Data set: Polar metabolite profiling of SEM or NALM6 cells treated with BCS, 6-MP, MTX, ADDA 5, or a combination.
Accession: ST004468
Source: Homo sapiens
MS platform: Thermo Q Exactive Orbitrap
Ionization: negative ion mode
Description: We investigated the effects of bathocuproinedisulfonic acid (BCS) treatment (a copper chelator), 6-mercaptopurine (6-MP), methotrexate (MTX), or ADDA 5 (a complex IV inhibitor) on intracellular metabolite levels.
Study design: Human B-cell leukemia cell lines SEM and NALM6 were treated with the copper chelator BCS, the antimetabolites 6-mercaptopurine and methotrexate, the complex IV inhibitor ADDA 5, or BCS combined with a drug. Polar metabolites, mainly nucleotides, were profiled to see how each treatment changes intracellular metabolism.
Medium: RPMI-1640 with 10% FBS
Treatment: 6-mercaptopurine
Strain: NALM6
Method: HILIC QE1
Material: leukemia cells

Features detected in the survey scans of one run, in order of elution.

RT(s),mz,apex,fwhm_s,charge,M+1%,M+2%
379,247.968,9.6e5,6,-,-,-
379,232.974,9.5e5,3,-,-,-
379,489.008,9.4e5,3,-,-,-
379,263.041,9.4e5,3,-,-,-
379,83.014,9.2e5,37,-,-,-
379,144.030,9.1e5,24,-,-,-
379,301.068,9.1e5,3,-,-,-
379,161.046,8.9e5,35,-,-,-
379,229.959,8.9e5,3,-,-,-
379,351.012,8.8e5,3,-,-,-
379,130.999,8.7e5,13,-,-,-
379,406.068,8.5e5,3,-,-,-
379,170.046,8.5e5,5,-,-,-
379,158.046,8.4e5,11,-,-,-
379,72.993,8.3e5,26,-,-,-
379,449.075,8.3e5,4,-,-,-
379,116.983,8.2e5,19,-,-,-
379,274.482,8.1e5,6,-,-,-
379,229.036,8.0e5,9,-,-,-
379,357.095,7.9e5,8,-,-,-
379,303.084,7.7e5,3,-,-,-
379,244.047,7.7e5,4,-,-,-
379,200.057,7.6e5,11,-,-,-
379,139.023,7.6e5,13,-,-,-
379,169.014,7.6e5,21,-,-,-
379,360.072,7.5e5,4,-,-,-
379,261.981,7.3e5,3,-,-,-
379,406.993,7.2e5,2,-,-,-
379,233.972,7.1e5,6,-,-,-
379,263.023,7.1e5,6,-,-,-
379,361.023,7.0e5,3,-,-,-
379,316.068,6.9e5,3,-,-,-
379,321.047,6.8e5,3,-,-,-
379,293.176,6.7e5,8,-,-,-
379,139.052,6.6e5,29,-,-,-
379,73.030,6.5e5,11,-,-,-
379,436.046,6.4e5,3,-,-,-
379,397.042,6.4e5,3,-,-,-
379,187.025,6.3e5,18,-,-,-
379,405.048,6.3e5,4,-,-,-
379,188.020,6.2e5,26,-,-,-
379,291.009,6.1e5,3,-,-,-
379,256.047,6.1e5,3,-,-,-
379,291.036,6.1e5,3,-,-,-
379,178.992,6.1e5,16,-,-,-
379,307.003,6.0e5,8,-,-,-
379,307.970,6.0e5,4,-,-,-
379,307.067,6.0e5,3,-,-,-
379,377.034,5.8e5,9,-,-,-
379,511.076,5.8e5,11,-,-,-
379,314.052,5.7e5,4,-,-,-
379,258.062,5.7e5,3,-,-,-
379,353.993,5.5e5,5,-,-,-
379,291.975,5.5e5,3,-,-,-
379,277.995,5.5e5,6,-,-,-
379,688.002,5.4e5,3,-,-,-
379,580.993,5.4e5,5,-,-,-
379,242.177,5.4e5,9,-,-,-
379,118.051,5.4e5,10,-,-,-
379,322.981,5.4e5,4,-,-,-
379,243.062,5.3e5,6,-,-,-
380,641.946,4.2e6,5,1,24,-
380,593.960,1.9e6,3,1,21,-
380,330.047,1.9e6,3,-,-,-
382,259.978,5.2e6,8,1,15,-
382,228.013,5.0e6,4,1,10,-
382,275.014,4.8e6,5,1,10,-
382,274.001,4.6e6,4,1,11,-
382,362.994,3.9e6,4,1,14,-
382,269.040,2.2e6,5,1,20,-
382,245.078,1.6e6,5,-,-,-
382,302.052,1.5e6,8,-,-,-
382,273.977,1.3e6,8,-,-,-
382,332.063,1.0e6,5,-,-,-
382,538.025,8.7e5,4,-,-,-
382,295.040,7.1e5,4,-,-,-
382,241.021,6.3e5,8,-,-,-
382,187.073,5.9e5,13,-,-,-
382,276.073,5.8e5,5,-,-,-
382,233.982,5.8e5,8,-,-,-
382,260.988,5.7e5,10,-,-,-
382,214.036,5.6e5,19,-,-,-
384,415.008,5.4e5,9,-,-,-
384,94.981,6.4e6,27,-,-,-
384,145.014,4.5e6,11,-,-,-
384,181.992,4.1e6,16,-,-,-
384,270.008,3.5e6,11,1,10,48
384,138.002,2.9e6,13,-,-,-
384,381.080,2.6e6,8,-,-,-
384,86.025,2.4e6,16,-,-,-
384,88.988,2.2e6,42,-,-,-
384,291.084,1.7e6,5,-,-,-
384,110.025,1.5e6,37,-,-,-
384,257.031,1.5e6,6,1,14,-
384,122.025,1.3e6,55,-,-,-
384,390.050,1.2e6,5,-,-,-
384,406.044,1.2e6,9,-,-,-
384,170.010,1.2e6,53,-,-,-
384,123.009,1.0e6,39,-,-,-
384,83.025,1.0e6,35,-,-,-
384,290.100,1.0e6,7,-,-,-
384,183.013,8.5e5,24,-,-,-
384,323.043,7.9e5,10,-,-,-
384,183.041,7.6e5,13,-,-,-
384,319.079,7.0e5,11,-,-,-
384,151.997,6.7e5,10,-,-,-
384,205.987,6.7e5,10,-,-,-
384,215.998,6.4e5,13,-,-,-
384,350.073,6.3e5,5,-,-,-
384,216.015,6.0e5,18,-,-,-
384,163.077,5.7e5,13,-,-,-
384,247.094,5.6e5,5,-,-,-
384,164.989,5.5e5,8,-,-,-
384,114.020,5.4e5,48,-,-,-
386,169.992,7.0e6,14,-,-,-
386,790.938,5.9e6,6,1,34,-
386,152.989,3.8e6,14,-,-,-
386,110.991,3.3e6,13,-,-,-
386,122.991,1.4e6,14,-,-,-
386,85.004,1.3e6,32,-,-,-
386,98.025,1.2e6,30,-,-,-
386,260.994,1.1e6,6,-,-,-
386,426.956,1.0e6,3,-,-,-
387,641.945,5.8e6,3,1,26,14
387,229.977,2.3e6,7,1,10,-
387,625.951,1.9e6,3,1,25,13
387,261.967,1.7e6,5,-,-,-
387,410.961,1.5e6,6,1,16,12
387,277.944,1.5e6,8,-,-,-
387,277.962,6.5e5,4,-,-,-
387,492.934,6.4e5,3,-,-,-
387,460.962,5.7e5,3,-,-,-
387,476.957,5.3e5,5,-,-,-
387,350.976,6.4e6,3,1,12,-
387,152.059,1.4e6,11,-,-,-
387,196.979,1.3e6,10,-,-,-
387,96.960,6.9e5,8,-,-,-
387,148.034,6.6e5,19,-,-,-
394,335.044,7.5e6,3,-,-,-
394,391.034,7.4e6,3,1,13,4
394,364.992,6.3e6,4,1,18,-
394,335.018,5.4e6,3,1,15,11
394,153.020,4.5e6,6,-,-,-
394,493.066,4.2e6,3,1,17,-
394,320.063,4.2e6,5,1,12,-
394,363.039,4.0e6,3,-,-,-
394,403.062,3.5e6,3,1,15,-
394,138.002,3.2e6,6,-,-,-
394,327.048,3.0e6,7,1,15,-
394,229.987,2.4e6,5,1,7,-
394,409.044,2.2e6,3,1,15,-
394,382.966,2.1e6,3,1,11,-
394,365.054,2.1e6,3,1,16,-
394,229.959,2.0e6,3,-,-,-
394,334.047,2.0e6,3,-,-,-
394,390.037,2.0e6,3,-,-,-
394,390.050,2.0e6,4,1,15,-
394,279.054,2.0e6,3,-,-,-
394,437.075,1.9e6,4,1,15,-
394,465.070,1.8e6,3,-,-,-
394,276.988,1.7e6,3,-,-,-
394,426.938,1.7e6,4,1,15,-
394,123.057,1.6e6,6,-,-,-
394,407.065,1.6e6,3,-,-,-
394,455.041,1.4e6,4,1,15,-
394,406.045,1.4e6,3,1,20,44
394,259.046,1.3e6,3,-,-,-
394,298.003,1.2e6,3,-,-,-
394,123.015,1.2e6,6,-,-,-
394,277.038,1.2e6,3,-,-,-
394,402.992,1.2e6,4,-,-,-
394,362.042,1.1e6,3,-,-,-
394,346.079,1.1e6,3,-,-,-
394,353.054,1.1e6,3,-,-,-
394,303.975,1.0e6,4,-,-,-
394,492.067,9.6e5,4,-,-,-
394,277.057,9.4e5,3,-,-,-
394,260.994,9.0e5,3,1,24,-
394,467.087,8.7e5,4,1,29,-
394,305.052,8.6e5,3,-,-,-
394,362.055,8.2e5,4,-,-,-
394,403.557,7.7e5,3,-,-,-
394,350.054,7.7e5,4,-,-,-
394,334.059,7.4e5,4,-,-,-
394,284.042,7.4e5,4,-,-,-
394,351.012,7.3e5,3,-,-,-
394,492.082,7.1e5,4,-,-,-
394,413.067,7.0e5,4,-,-,-
394,436.079,6.9e5,5,-,-,-
394,222.062,6.6e5,3,-,-,-
394,185.969,6.6e5,8,-,-,-
394,389.054,6.5e5,4,-,-,-
394,449.075,6.4e5,4,-,-,-
394,389.074,6.3e5,3,-,-,-
394,278.014,6.2e5,3,-,-,-
394,263.041,6.2e5,4,-,-,-
394,287.053,6.1e5,5,-,-,-
394,120.999,6.1e5,6,-,-,-
394,283.265,6.0e5,6,-,-,-
394,377.074,5.8e5,4,-,-,-
394,325.998,5.6e5,3,-,-,-
394,151.997,5.5e5,8,-,-,-
394,142.023,5.3e5,8,-,-,-
394,413.085,5.3e5,5,-,-,-
395,410.961,1.6e6,6,1,20,18
395,277.944,1.2e6,6,-,-,-
395,228.013,1.0e6,6,-,-,-
395,233.972,5.9e5,6,-,-,-
395,350.976,3.6e6,3,1,14,-
395,229.977,2.7e6,6,-,-,-
395,154.981,2.0e6,6,-,-,-
395,261.967,2.0e6,6,-,-,-
395,153.031,1.5e6,21,-,-,-
395,201.982,1.2e6,8,-,-,-
395,275.980,1.0e6,5,-,-,-
395,277.962,9.7e5,5,-,-,-
395,217.977,7.8e5,6,-,-,-
395,272.003,7.7e5,4,-,-,-
395,296.476,6.5e5,5,-,-,-
395,593.960,6.3e5,5,-,-,-
395,460.962,6.1e5,4,-,-,-
395,273.977,6.1e5,6,2,24,-
395,184.979,5.9e5,8,-,-,-
395,261.949,5.6e5,5,-,-,-
395,232.974,5.6e5,5,-,-,-
397,791.942,1.8e6,5,-,-,-
402,431.077,3.3e6,8,-,-,-
402,261.062,2.8e6,8,-,-,-
402,641.945,2.2e6,4,1,24,-
402,80.965,1.9e6,29,-,-,-
402,255.234,1.3e6,8,-,-,-
402,277.057,1.0e6,8,-,-,-
402,292.068,8.4e5,8,-,-,-
402,428.095,8.3e5,8,-,-,-
402,318.084,8.2e5,8,-,-,-
402,299.046,7.7e5,8,-,-,-
402,303.037,7.4e5,5,-,-,-
402,348.056,7.4e5,8,-,-,-
402,377.034,6.6e5,5,-,-,-
402,376.051,6.5e5,8,-,-,-
402,380.053,5.7e5,5,-,-,-
402,393.080,5.4e5,5,-,-,-
402,291.975,5.3e5,8,-,-,-
403,320.063,2.1e6,8,-,-,-
403,293.176,6.2e5,8,-,-,-
403,154.015,7.2e6,30,1,7,-
403,350.976,5.5e6,3,1,12,6
403,133.014,4.1e6,13,-,-,-
403,127.004,3.0e6,13,-,-,-
403,109.041,2.7e6,10,-,-,-
403,229.977,2.6e6,5,-,-,-
403,365.084,1.9e6,7,-,-,-
403,153.031,1.7e6,10,-,-,-
403,195.051,1.7e6,10,-,-,-
403,330.047,1.6e6,7,-,-,-
403,71.014,1.5e6,11,-,-,-
403,381.049,1.5e6,5,-,-,-
403,233.031,1.3e6,5,-,-,-
403,136.040,1.2e6,51,-,-,-
403,355.052,1.2e6,8,-,-,-
403,323.062,1.2e6,6,-,-,-
403,130.023,1.2e6,10,-,-,-
403,246.062,1.1e6,8,-,-,-
403,228.013,1.0e6,4,-,-,-
403,157.062,1.0e6,8,-,-,-
403,362.994,9.8e5,4,-,-,-
403,303.975,9.3e5,4,-,-,-
403,82.030,8.7e5,27,-,-,-
403,151.051,8.3e5,11,-,-,-
403,166.015,8.3e5,32,-,-,-
403,396.971,8.0e5,5,-,-,-
403,234.062,7.4e5,7,-,-,-
403,219.051,7.3e5,8,-,-,-
403,121.041,7.2e5,11,-,-,-
403,88.040,7.1e5,13,-,-,-
403,148.033,6.5e5,13,-,-,-
403,248.078,6.4e5,8,-,-,-
403,294.084,6.1e5,6,-,-,-
403,380.065,6.0e5,4,-,-,-
403,217.036,5.5e5,10,-,-,-
403,345.075,5.3e5,8,-,-,-
403,74.025,5.3e5,10,-,-,-
403,111.020,5.3e5,42,-,-,-
405,211.002,4.8e6,11,-,-,-
405,202.036,3.4e6,11,-,-,-
405,327.058,3.2e6,6,-,-,-
405,135.025,2.8e6,6,-,-,-
405,117.019,2.1e6,11,-,-,-
405,174.041,1.7e6,13,-,-,-
405,189.041,1.0e6,11,-,-,-
405,329.073,9.7e5,5,-,-,-
405,161.009,8.5e5,10,-,-,-
405,302.052,8.3e5,8,-,-,-
405,134.988,7.9e5,11,-,-,-
405,125.025,7.2e5,10,-,-,-
405,283.265,6.6e5,8,-,-,-
405,142.015,6.4e5,10,-,-,-
405,135.038,6.0e5,11,-,-,-
405,157.012,5.7e5,10,-,-,-
405,135.072,5.5e5,6,-,-,-
406,336.063,7.7e6,3,-,-,-
406,308.067,7.0e6,3,-,-,-
406,263.058,6.7e6,3,1,7,-
406,320.998,5.8e6,7,1,10,7
406,245.044,5.1e6,7,-,-,-
406,339.074,4.7e6,3,1,12,-
406,349.039,4.6e6,3,-,-,-
406,341.019,4.0e6,3,1,11,-
406,369.014,2.5e6,3,1,13,-
406,313.024,2.4e6,3,-,-,-
406,231.051,2.3e6,8,-,-,-
406,291.054,2.3e6,3,-,-,-
406,153.020,2.1e6,11,-,-,-
406,316.991,2.1e6,7,1,9,-
406,229.959,2.0e6,3,-,-,-
406,293.051,1.6e6,7,-,-,-
406,382.966,1.5e6,6,-,-,-
406,487.041,1.3e6,3,-,-,-
406,351.055,1.1e6,5,1,35,101
406,262.062,1.1e6,3,-,-,-
406,273.073,9.9e5,5,-,-,-
406,230.067,9.8e5,8,-,-,-
406,293.069,9.5e5,3,-,-,-
406,258.023,8.0e5,8,-,-,-
406,163.051,7.6e5,6,-,-,-
406,349.015,7.5e5,4,-,-,-
406,338.078,7.4e5,8,-,-,-
406,295.013,7.3e5,7,-,-,-
406,226.047,7.2e5,5,-,-,-
406,371.030,7.0e5,3,-,-,-
406,245.031,6.8e5,3,-,-,-
406,138.968,6.7e5,6,-,-,-
406,459.046,6.4e5,4,-,-,-
406,664.119,6.4e5,7,1,35,-
406,365.013,6.2e5,3,-,-,-
406,343.034,6.2e5,3,-,-,-
406,356.111,6.0e5,7,-,-,-
406,305.024,5.9e5,8,-,-,-
406,377.994,5.6e5,5,-,-,-
406,364.042,5.5e5,3,-,-,-
406,446.992,5.4e5,3,-,-,-
409,641.945,4.4e6,3,1,25,14
409,426.955,1.0e6,4,-,-,-
409,476.956,5.5e5,5,-,-,-
410,303.975,8.2e6,3,-,-,-
410,273.977,8.1e6,3,-,-,-
410,213.982,7.8e6,6,1,9,-
410,365.993,7.7e6,3,-,-,-
410,276.988,7.5e6,3,-,-,-
410,350.976,7.4e6,3,1,13,8
410,123.999,7.3e6,8,-,-,-
410,261.967,7.2e6,3,1,5,4
410,122.991,6.9e6,6,-,-,-
410,335.018,6.1e6,3,1,13,1
410,229.977,6.0e6,3,1,22,-
410,274.001,5.4e6,3,1,15,12
410,790.938,5.3e6,5,-,-,-
410,232.974,5.2e6,3,-,-,-
410,168.984,4.9e6,6,-,-,-
410,167.005,4.7e6,13,-,-,-
410,106.996,4.7e6,13,-,-,-
410,327.057,4.4e6,3,-,-,-
410,205.987,4.4e6,6,-,-,-
410,233.982,4.4e6,4,-,-,-
410,261.982,4.3e6,4,-,-,-
410,260.993,4.1e6,3,-,-,-
410,410.961,4.0e6,3,1,13,-
410,263.058,4.0e6,3,-,-,-
410,228.013,4.0e6,3,-,-,-
410,277.944,3.8e6,3,-,-,-
410,426.938,3.1e6,3,1,17,12
410,321.045,3.1e6,3,1,15,-
410,242.982,3.0e6,3,-,-,-
410,135.034,3.0e6,11,-,-,-
410,123.015,2.9e6,10,-,-,-
410,201.982,2.8e6,6,-,-,-
410,277.962,2.7e6,4,-,-,-
410,164.989,2.6e6,6,-,-,-
410,107.991,2.4e6,6,-,-,-
410,185.987,2.4e6,11,-,-,-
410,291.084,2.3e6,3,-,-,-
410,338.062,2.2e6,3,1,21,-
410,380.987,2.2e6,3,-,-,-
410,323.008,2.0e6,3,1,4,-
410,135.023,1.9e6,10,-,-,-
410,233.972,1.9e6,4,-,-,-
410,625.950,1.9e6,3,1,24,8
410,310.067,1.9e6,3,-,-,-
410,261.949,1.9e6,4,-,-,-
410,275.014,1.8e6,3,-,-,-
410,154.963,1.7e6,5,-,-,-
410,185.969,1.7e6,10,-,-,-
410,330.047,1.7e6,3,1,23,-
410,291.053,1.7e6,4,-,-,-
410,193.008,1.6e6,6,-,-,-
410,200.998,1.6e6,13,-,-,-
410,293.050,1.6e6,3,-,-,-
410,382.966,1.5e6,3,-,-,-
410,351.012,1.4e6,3,-,-,-
410,366.971,1.3e6,3,-,-,-
